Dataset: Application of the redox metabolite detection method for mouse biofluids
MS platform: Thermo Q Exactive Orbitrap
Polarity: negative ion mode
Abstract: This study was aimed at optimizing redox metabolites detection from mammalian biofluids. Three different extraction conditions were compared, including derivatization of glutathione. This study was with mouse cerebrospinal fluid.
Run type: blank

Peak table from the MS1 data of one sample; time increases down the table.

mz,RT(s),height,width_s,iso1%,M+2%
125.098,172,3.5e4,36,-,-
96.979,174,9.4e4,178,-,-
166.042,174,5.8e4,24,-,-
130.932,174,4.0e4,35,-,-
196.904,174,3.9e4,32,-,-
213.144,174,3.1e4,44,-,-
143.917,175,3.1e5,11,-,-
196.012,175,3.2e4,30,-,-
109.943,175,3.1e4,11,-,-
185.113,177,2.0e5,75,-,-
172.001,177,3.2e4,23,-,-
144.112,178,1.4e5,59,-,-
166.064,178,7.4e4,5,-,-
167.055,178,6.2e4,29,-,-
75.010,178,4.7e4,182,-,-
93.020,178,4.4e4,8,-,-
201.115,178,3.4e4,18,-,-
250.155,180,7.5e4,75,-,-
277.110,180,4.8e4,21,-,-
199.135,180,3.6e4,26,-,-
181.063,180,3.1e4,20,-,-
249.173,180,2.9e4,6,-,-
254.072,180,2.8e4,6,-,-
244.987,181,5.1e4,6,-,-
397.201,181,4.9e4,3,-,-
263.131,181,3.4e4,9,-,-
224.094,181,3.3e4,15,-,-
344.153,181,3.1e4,5,-,-
311.163,181,2.8e4,8,-,-
156.068,181,2.6e5,109,-,-
262.147,181,2.1e5,5,11,-
242.105,181,1.9e5,21,-,-
192.105,181,1.8e5,75,-,-
293.178,181,1.8e5,75,-,-
147.031,181,1.6e5,71,-,-
189.078,181,1.4e5,66,-,-
115.004,181,1.4e5,6,-,-
238.110,181,1.3e5,3,-,-
260.131,181,1.2e5,3,-,-
307.169,181,1.2e5,3,-,-
248.975,181,1.1e5,3,-,-
257.983,181,1.0e5,3,-,-
129.021,181,9.5e4,166,-,-
330.174,181,8.8e4,3,30,-
187.063,181,8.5e4,75,-,-
184.063,181,8.4e4,26,-,-
328.158,181,7.9e4,3,-,-
182.011,181,7.4e4,75,-,-
240.126,181,7.2e4,18,-,-
306.988,181,7.0e4,5,-,-
325.159,181,6.9e4,3,26,-
79.958,181,6.0e4,38,-,-
215.057,181,5.2e4,29,-,-
402.180,181,5.1e4,17,-,-
261.115,181,4.8e4,5,-,-
386.186,181,4.6e4,5,-,-
191.021,181,4.4e4,72,-,-
214.110,181,4.2e4,54,-,-
154.015,181,4.2e4,15,-,-
88.989,181,4.2e4,44,-,-
337.052,181,4.1e4,3,-,-
130.042,181,3.9e4,20,-,-
364.994,181,3.6e4,5,-,-
123.009,181,3.3e4,9,-,-
254.106,181,3.3e4,8,-,-
173.084,181,3.3e4,57,-,-
381.206,181,3.2e4,5,-,-
180.990,181,3.2e4,6,-,-
399.183,181,3.2e4,17,-,-
114.020,181,3.1e4,17,-,-
300.148,181,3.1e4,5,-,-
297.246,181,3.0e4,14,-,-
296.116,181,2.9e4,14,-,-
294.137,181,2.9e4,17,-,-
258.115,181,2.9e4,6,-,-
144.976,181,2.9e4,14,-,-
152.036,181,2.8e4,26,-,-
135.031,183,2.1e5,57,-,-
100.986,183,2.1e5,39,-,-
136.042,183,5.0e4,93,-,-
245.105,183,4.2e4,8,-,-
188.940,183,4.0e4,17,-,-
213.078,183,3.5e4,8,-,-
109.078,183,3.0e4,17,-,-
216.089,183,2.9e4,20,-,-
201.079,184,8.5e4,75,-,-
90.973,184,5.3e4,99,-,-
166.048,184,5.3e4,9,-,-
269.025,184,5.0e4,54,-,-
93.019,184,3.2e4,8,-,-
154.948,187,4.3e4,18,-,-
149.995,187,3.1e4,6,-,-
114.937,189,1.3e5,77,-,-
172.959,189,1.2e5,41,-,-
133.015,189,5.8e4,24,-,-
137.968,189,4.3e4,87,-,-
229.073,189,4.2e4,7,-,-
166.016,189,3.8e4,17,-,-
209.092,189,3.7e4,42,-,-
95.062,189,3.2e4,12,-,-
134.949,189,3.1e4,20,-,-
105.937,189,3.0e4,18,-,-
124.945,190,2.0e5,20,-,-
197.988,190,1.3e5,75,-,-
269.213,190,3.2e4,5,-,-
119.062,190,3.2e4,8,-,-
182.966,192,2.1e5,75,-,-
166.060,192,1.6e5,5,-,-
173.047,192,6.1e4,142,-,-
380.190,192,4.5e4,8,-,-
126.057,192,3.1e4,11,-,-
134.048,192,3.0e4,9,-,-
128.037,193,1.2e5,166,-,-
153.999,195,1.5e5,5,-,-
161.047,195,9.7e4,24,-,-
166.065,195,3.8e4,9,-,-
139.078,195,2.9e4,11,-,-
239.146,196,3.2e5,2,14,12
290.037,196,8.6e4,12,-,-
250.043,196,8.2e4,5,-,-
272.889,196,7.2e4,12,-,-
328.025,196,4.7e4,12,-,-
269.030,196,4.2e4,5,-,-
288.025,196,4.1e4,12,-,-
251.172,196,4.1e4,9,-,-
323.169,196,4.0e4,9,-,-
330.180,196,3.3e4,9,-,-
396.971,196,3.1e4,5,-,-
272.025,196,3.1e4,12,-,-
307.174,196,3.0e4,8,-,-
264.167,198,2.6e5,14,16,-
233.161,198,2.5e5,6,-,-
239.070,198,1.2e5,6,-,-
196.989,198,1.0e5,8,-,-
223.038,198,9.8e4,3,-,-
169.092,198,8.3e4,9,-,-
255.253,198,6.9e4,6,-,-
184.966,198,6.5e4,8,-,-
182.014,198,6.4e4,8,-,-
199.005,198,5.6e4,8,-,-
254.227,198,5.2e4,12,-,-
316.899,198,4.3e4,5,-,-
237.143,198,4.1e4,6,-,-
395.102,198,3.9e4,5,-,-
221.124,198,3.3e4,11,-,-
87.047,199,3.8e5,8,-,-
249.156,199,3.6e5,9,-,-
117.059,199,2.5e5,9,-,-
101.063,199,2.2e5,11,-,-
115.043,199,1.9e5,11,-,-
157.123,199,1.2e5,9,-,-
102.056,199,1.2e5,5,-,-
135.971,199,8.0e4,9,-,-
155.095,199,4.6e4,9,-,-
266.158,199,3.7e4,8,-,-
228.938,199,3.0e4,11,-,-
378.155,199,2.8e4,14,-,-
261.162,201,3.3e5,3,-,-
227.213,201,2.2e5,5,-,-
255.233,201,1.9e5,6,-,-
168.060,201,1.8e5,6,-,-
325.201,201,1.7e5,6,-,-
253.230,201,1.6e5,6,-,-
283.279,201,1.6e5,6,-,-
188.093,201,1.5e5,6,-,-
311.185,201,1.2e5,6,-,-
281.248,201,1.2e5,6,-,-
250.159,201,1.1e5,3,-,-
227.202,201,6.7e4,3,-,-
235.170,201,3.4e4,3,-,-
241.217,201,2.9e4,3,-,-
325.193,202,4.1e5,9,18,5
227.207,202,4.0e5,4,16,-
311.177,202,3.7e5,6,15,-
253.223,202,3.2e5,9,-,-
283.271,202,3.1e5,9,22,-
143.919,202,3.0e5,11,-,-
265.154,202,3.0e5,4,-,-
206.052,202,3.0e5,11,-,-
339.208,202,2.6e5,7,18,-
241.223,202,2.1e5,7,17,-
166.027,202,2.0e5,5,-,-
101.063,202,2.0e5,5,-,-
377.152,202,2.0e5,12,-,-
279.240,202,1.8e5,12,16,-
242.109,202,1.5e5,12,-,-
114.938,202,1.5e5,18,-,-
244.125,202,1.5e5,4,5,-
172.963,202,1.4e5,6,-,-
293.183,202,1.2e5,12,24,-
154.001,202,1.1e5,9,-,-
355.107,202,1.0e5,12,-,-
269.255,202,9.6e4,7,-,-
238.114,202,9.5e4,6,-,-
201.082,202,8.9e4,8,-,-
297.161,202,8.6e4,5,-,-
316.148,202,8.4e4,4,-,-
226.114,202,8.0e4,4,-,-
248.979,202,7.0e4,6,-,-
201.987,202,6.8e4,8,-,-
267.240,202,6.4e4,12,25,-
260.135,202,6.0e4,3,-,-
223.114,202,5.8e4,3,-,-
240.130,202,5.8e4,6,-,-
235.127,202,5.3e4,4,-,-
243.093,202,5.3e4,9,-,-
271.126,202,5.0e4,5,-,-
253.093,202,4.9e4,12,-,-
262.151,202,4.6e4,3,-,-
234.164,202,4.1e4,12,-,-
229.077,202,3.8e4,5,-,-
232.930,202,3.8e4,8,-,-
277.115,202,3.8e4,12,-,-
312.153,202,3.5e4,12,-,-
309.182,202,3.5e4,9,-,-
380.197,202,3.5e4,11,-,-
402.188,202,3.4e4,12,-,-
240.094,202,3.2e4,9,-,-
269.219,202,3.1e4,3,-,-
326.133,202,2.8e4,6,-,-
161.050,204,8.6e4,9,-,-
171.071,204,7.7e4,9,-,-
173.050,204,6.1e4,11,-,-
161.014,204,6.0e4,9,-,-
310.137,204,5.1e4,12,-,-
172.997,204,4.6e4,11,-,-
145.017,204,4.5e4,65,-,-
133.068,204,4.0e4,108,-,-
236.179,204,3.9e4,6,-,-
93.021,204,3.8e4,26,-,-
154.952,204,3.3e4,9,-,-
246.063,204,2.9e4,5,-,-
120.058,204,2.9e4,80,-,-
227.211,205,3.6e5,3,-,-
154.094,205,3.6e5,5,-,-
165.048,205,3.2e5,5,-,-
137.946,205,2.9e5,5,-,-
145.128,205,7.2e4,9,-,-
131.952,205,6.0e4,68,-,-
155.076,205,4.3e4,9,-,-
123.058,205,4.3e4,89,-,-
109.042,205,3.9e4,99,-,-
149.998,205,3.0e4,8,-,-
227.207,207,4.1e5,5,-,-
235.176,207,2.0e5,7,-,-
297.055,207,1.9e5,12,-,-
111.022,207,1.5e5,14,-,-
250.151,207,1.3e5,12,-,-
239.065,207,1.2e5,7,-,-
80.967,207,1.1e5,14,-,-
128.038,207,1.1e5,20,-,-
262.159,207,1.0e5,12,-,-
138.022,207,1.0e5,20,-,-
312.019,207,6.0e4,7,-,-
459.338,207,5.2e4,11,-,-
127.042,207,3.7e4,51,-,-
141.058,207,3.3e4,56,-,-
399.191,207,3.2e4,12,-,-
358.150,207,2.8e4,12,-,-
154.090,208,4.0e5,20,-,-
85.030,208,3.3e5,6,-,-
73.031,208,1.3e5,8,-,-
239.063,208,1.3e5,12,-,-
131.074,208,3.4e4,8,-,-
107.943,208,3.4e4,99,-,-
227.204,209,3.7e5,12,-,-
143.917,210,3.1e5,11,11,-
233.157,210,2.3e5,12,-,-
129.094,210,2.3e5,11,-,-
135.031,210,2.0e5,5,-,-
242.106,210,1.4e5,11,15,-
215.095,210,8.0e4,9,-,-
201.079,210,6.9e4,9,-,-
184.964,210,5.5e4,74,-,-
254.224,210,5.1e4,10,-,-
243.090,210,4.7e4,8,-,-
310.133,210,4.6e4,10,-,-
210.077,210,4.3e4,9,-,-
316.894,210,4.3e4,10,-,-
402.182,210,4.2e4,7,-,-
271.121,210,4.2e4,6,-,-
269.027,210,4.0e4,10,-,-
277.111,210,3.8e4,10,-,-
248.976,210,3.7e4,10,-,-
146.049,210,3.6e4,35,-,-
115.946,210,3.5e4,45,-,-
235.124,210,3.5e4,10,-,-
241.147,210,3.3e4,10,-,-
183.142,210,3.2e4,18,-,-
311.117,210,3.1e4,10,-,-
213.146,210,2.9e4,9,-,-
86.026,210,2.9e4,12,-,-
246.060,210,2.8e4,10,-,-
325.188,211,2.8e5,10,-,-
244.122,211,1.3e5,12,14,-
239.143,211,1.2e5,11,-,-
206.049,211,3.1e5,9,-,-
137.943,211,3.0e5,15,-,-
89.026,211,2.8e5,17,-,-
100.987,211,2.3e5,21,-,-
182.967,211,1.8e5,24,-,-
91.042,211,1.7e5,20,-,-
76.971,211,1.5e5,8,-,-
279.236,211,1.5e5,10,20,-
147.032,211,1.4e5,9,-,-
172.960,211,1.2e5,12,-,-
117.021,211,1.2e5,9,-,-
134.897,211,1.1e5,12,-,-
394.970,211,1.1e5,10,-,-
135.047,211,9.6e4,299,-,-
99.927,211,9.0e4,104,-,-
129.021,211,8.1e4,107,-,-
272.886,211,8.1e4,12,-,-
228.208,211,6.1e4,10,-,-
161.012,211,5.6e4,59,-,-
198.957,211,5.3e4,9,-,-
255.222,211,3.4e4,6,-,-
201.984,211,3.3e4,9,-,-
163.116,211,3.1e4,18,-,-
196.013,211,3.0e4,6,-,-
185.048,211,2.9e4,12,-,-
377.147,212,1.9e5,11,14,-
237.127,213,3.3e5,12,-,-
283.268,213,2.5e5,12,-,-
115.042,213,2.3e5,8,-,-
311.173,213,2.3e5,15,17,7
155.110,213,1.0e5,12,-,-
197.989,213,9.3e4,9,-,-
184.064,213,7.0e4,14,-,-
157.053,213,6.0e4,66,-,-
253.089,213,5.9e4,12,-,-
127.078,213,5.4e4,90,-,-
395.096,213,4.3e4,10,-,-
226.111,213,4.1e4,10,-,-
178.056,213,2.9e4,8,-,-
399.186,213,2.8e4,10,-,-
340.208,214,3.6e4,10,-,-
220.181,214,3.9e5,12,10,-
249.153,214,3.4e5,12,-,-
264.164,214,2.3e5,12,-,-
101.062,214,2.3e5,11,-,-
135.032,214,2.0e5,9,-,-
117.930,214,1.4e5,9,-,-
196.987,214,1.1e5,9,-,-
250.040,214,8.8e4,12,-,-
145.125,214,8.0e4,9,-,-
146.027,214,7.1e4,382,-,-
79.958,214,6.1e4,9,-,-
189.099,214,5.4e4,14,-,-
240.127,214,4.3e4,10,-,-
242.224,214,4.0e4,10,-,-
305.216,214,3.9e4,10,-,-
232.928,214,3.0e4,9,-,-
313.082,214,2.8e4,8,-,-
240.091,214,2.8e4,10,-,-
294.183,214,2.8e4,9,-,-
235.173,216,1.8e5,12,23,-
185.115,216,1.7e5,24,-,-
262.156,216,8.7e4,15,-,-
312.015,216,6.9e4,11,-,-
239.205,216,3.1e4,10,-,-
191.022,216,3.1e4,9,-,-
299.048,216,3.1e4,10,-,-
212.078,216,3.0e4,9,-,-
227.074,217,7.5e4,12,18,-
290.033,217,7.0e4,10,-,-
165.044,217,4.0e5,20,-,-
166.063,217,2.7e5,11,-,-
265.151,217,1.8e5,11,-,-
339.204,217,1.8e5,10,-,-
241.220,217,1.7e5,12,-,-
282.255,217,1.3e5,12,17,-
250.148,217,1.3e5,11,-,-
355.103,217,1.3e5,10,9,-
158.129,217,1.3e5,11,-,-
223.031,217,1.2e5,11,-,-
269.252,217,8.9e4,11,-,-
297.157,217,7.3e4,10,-,-
161.048,217,7.2e4,12,-,-
459.333,217,6.6e4,10,-,-
326.192,217,6.2e4,12,-,-
179.991,217,5.5e4,12,-,-
136.043,217,4.8e4,35,-,-
223.137,217,4.5e4,10,-,-
265.167,217,4.3e4,10,-,-
298.050,217,3.7e4,10,-,-
380.192,217,3.7e4,3,-,-
250.070,217,2.9e4,5,-,-
168.061,219,5.6e4,20,-,-
166.067,220,3.5e5,6,-,-
192.108,220,1.4e5,18,-,-
166.071,220,1.3e5,5,-,-
195.908,220,1.0e5,110,-,-
166.027,220,9.8e4,8,-,-
94.985,220,7.7e4,6,-,-
238.133,220,4.5e4,27,-,-
152.074,220,4.1e4,69,-,-
199.139,220,3.0e4,18,-,-
137.944,223,3.2e5,8,-,-
206.052,223,2.8e5,9,-,-
